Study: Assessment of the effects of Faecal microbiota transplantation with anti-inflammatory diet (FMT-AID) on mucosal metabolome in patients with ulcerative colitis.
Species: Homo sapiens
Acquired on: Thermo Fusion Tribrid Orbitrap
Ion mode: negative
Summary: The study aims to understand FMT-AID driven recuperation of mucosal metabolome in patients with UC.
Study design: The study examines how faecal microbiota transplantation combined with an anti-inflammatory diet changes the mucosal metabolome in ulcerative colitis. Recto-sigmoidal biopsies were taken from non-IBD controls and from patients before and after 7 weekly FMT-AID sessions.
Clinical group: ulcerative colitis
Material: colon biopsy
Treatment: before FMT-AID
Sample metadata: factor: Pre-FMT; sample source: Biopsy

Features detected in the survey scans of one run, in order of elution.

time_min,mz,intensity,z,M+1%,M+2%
9.38,487.1926,8.1e4,-,-,-
9.38,431.1713,6.7e4,-,-,-
9.38,269.1396,6.4e4,-,-,-
9.38,233.1184,6.1e4,-,-,-
9.38,421.1425,3.7e4,-,-,-
9.38,397.2207,3.6e4,-,-,-
9.38,209.0819,2.9e4,-,-,-
9.38,130.9285,1.2e4,-,-,-
9.38,469.1534,9.4e3,-,-,-
9.38,114.0559,8.8e3,-,-,-
9.40,509.2987,3.9e4,-,-,-
9.40,90.9941,3.6e4,-,-,-
9.40,91.0135,2.9e4,-,-,-
9.40,247.1705,2.3e4,-,-,-
9.40,238.0722,2.3e4,-,-,-
9.40,335.2230,2.2e4,-,-,-
9.40,195.1027,9.3e3,-,-,-
9.40,100.9224,8.0e3,-,-,-
9.43,241.1446,6.1e4,-,-,-
9.43,421.2213,5.4e4,-,-,-
9.43,239.0598,1.7e4,-,-,-
9.43,235.1341,9.0e3,-,-,-
9.46,227.0481,1.2e5,-,-,-
9.46,403.1894,1.0e5,-,-,-
9.46,420.2672,9.2e4,1,27,-
9.46,430.2082,6.5e4,-,-,-
9.46,229.0452,3.9e4,-,-,-
9.46,499.1643,3.3e4,-,-,-
9.46,223.1340,3.0e4,-,-,-
9.46,185.1183,2.5e4,-,-,-
9.46,267.1603,2.5e4,-,-,-
9.49,492.1808,1.3e5,1,28,-
9.49,187.1339,1.2e5,-,-,-
9.49,785.4748,1.0e5,1,43,30
9.49,256.1919,7.9e4,-,-,-
9.49,464.2767,7.1e4,1,22,-
9.49,191.1077,6.8e4,-,-,-
9.49,700.4372,5.2e4,1,39,-
9.49,394.2965,5.1e4,-,-,-
9.49,672.4058,3.0e4,-,-,-
9.49,105.0623,2.6e4,-,-,-
9.49,508.2031,2.5e4,-,-,-
9.49,118.9326,1.3e4,-,-,-
9.52,420.2700,7.3e4,1,34,-
9.52,686.4213,4.8e4,1,35,-
9.52,714.4528,3.4e4,1,43,-
9.52,504.2020,3.0e4,-,-,-
9.52,311.1860,3.0e4,-,-,-
9.52,640.4005,2.8e4,-,-,-
9.52,331.1917,2.4e4,-,-,-
9.52,130.9468,1.3e4,-,-,-
9.52,486.2284,1.3e4,-,-,-
9.52,504.3085,1.2e4,-,-,-
9.52,130.9604,1.2e4,-,-,-
9.52,285.1710,9.9e3,-,-,-
9.52,462.2608,9.3e3,-,-,-
9.55,315.1815,4.1e4,-,-,-
9.55,211.1340,4.0e4,-,-,-
9.58,221.1547,9.6e4,-,-,-
9.58,377.1582,9.1e4,-,-,-
9.58,227.1290,8.6e4,-,-,-
9.58,397.2596,8.1e4,1,24,-
9.58,329.1527,6.7e4,-,-,-
9.58,355.1764,5.0e4,-,-,-
9.58,429.1507,3.8e4,-,-,-
9.58,255.0795,3.7e4,-,-,-
9.58,209.1547,2.7e4,-,-,-
9.58,287.1865,1.5e4,-,-,-
9.58,279.1603,1.5e4,-,-,-
9.58,367.1587,1.2e4,-,-,-
9.58,323.1863,1.1e4,-,-,-
9.58,217.1446,9.9e3,-,-,-
9.61,377.2334,8.2e4,1,22,-
9.61,464.3147,7.5e4,1,24,-
9.61,210.0772,5.7e4,-,-,-
9.61,447.1663,3.0e4,-,-,-
9.61,337.1660,2.9e4,-,-,-
9.61,338.2338,2.4e4,-,-,-
9.61,146.9658,2.3e4,-,-,-
9.61,355.1675,2.2e4,-,-,-
9.61,622.4092,2.0e4,-,-,-
9.61,293.2307,1.9e4,-,-,-
9.61,299.1865,1.6e4,-,-,-
9.61,530.2867,1.6e4,-,-,-
9.61,749.5829,1.4e4,-,-,-
9.64,401.1946,1.0e5,-,-,-
9.64,169.1233,7.1e4,-,-,-
9.64,233.1184,5.8e4,-,-,-
9.64,280.0828,5.6e4,-,-,-
9.64,339.1816,4.1e4,-,-,-
9.64,481.2996,3.2e4,1,33,-
9.64,325.2020,2.9e4,-,-,-
9.64,436.2834,2.5e4,-,-,-
9.64,852.5775,1.2e4,-,-,-
9.64,100.9445,9.4e3,-,-,-
9.64,342.1829,9.4e3,-,-,-
9.64,546.2822,9.2e3,-,-,-
9.67,215.1289,9.5e4,-,-,-
9.67,355.2491,5.3e4,1,23,-
9.67,426.2264,5.1e4,1,22,-
